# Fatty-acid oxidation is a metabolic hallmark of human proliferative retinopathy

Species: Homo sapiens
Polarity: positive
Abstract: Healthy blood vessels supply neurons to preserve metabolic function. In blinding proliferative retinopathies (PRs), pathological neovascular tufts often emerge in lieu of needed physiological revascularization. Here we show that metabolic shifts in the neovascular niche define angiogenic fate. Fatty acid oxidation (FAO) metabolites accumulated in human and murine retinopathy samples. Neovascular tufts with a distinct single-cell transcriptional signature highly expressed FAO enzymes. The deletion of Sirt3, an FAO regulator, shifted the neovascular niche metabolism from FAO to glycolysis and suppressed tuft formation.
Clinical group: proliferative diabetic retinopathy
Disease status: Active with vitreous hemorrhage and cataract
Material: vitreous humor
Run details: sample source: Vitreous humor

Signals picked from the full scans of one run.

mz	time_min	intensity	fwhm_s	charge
353.157	2.02	1.7e5	3	-
337.310	2.02	1.7e5	2	-
349.246	2.02	1.5e5	3	-
355.321	2.02	1.3e5	2	-
256.263	2.03	1.8e6	3	-
149.060	2.03	7.9e5	4	-
348.202	2.03	7.0e5	3	-
355.190	2.03	5.7e5	3	-
118.086	2.03	5.4e5	3	-
288.180	2.03	2.0e5	4	-
288.144	2.03	1.4e5	4	-
142.123	2.04	1.5e6	4	-
152.107	2.04	1.2e6	3	-
228.232	2.04	8.2e5	4	-
319.284	2.04	6.4e5	3	-
448.233	2.04	5.6e5	4	-
583.757	2.04	5.3e5	2	-
508.436	2.04	4.8e5	5	-
331.175	2.04	3.8e5	3	-
524.431	2.04	2.1e5	2	-
171.138	2.04	2.1e5	8	-
227.128	2.05	1.5e6	3	-
171.101	2.05	1.3e6	3	-
304.175	2.05	1.2e6	3	-
326.305	2.05	9.7e5	2	-
143.107	2.05	8.8e5	4	-
197.117	2.05	7.7e5	9	-
255.123	2.05	7.6e5	3	-
253.143	2.05	6.4e5	4	-
308.295	2.05	5.3e5	3	-
111.044	2.05	4.8e5	4	-
297.133	2.05	4.7e5	6	-
368.316	2.05	4.5e5	8	-
227.091	2.05	4.3e5	3	-
299.149	2.05	4.2e5	14	-
173.117	2.05	4.2e5	4	-
413.301	2.05	4.2e5	3	-
313.165	2.05	4.1e5	5	-
306.155	2.05	4.1e5	4	-
205.122	2.05	4.0e5	4	-
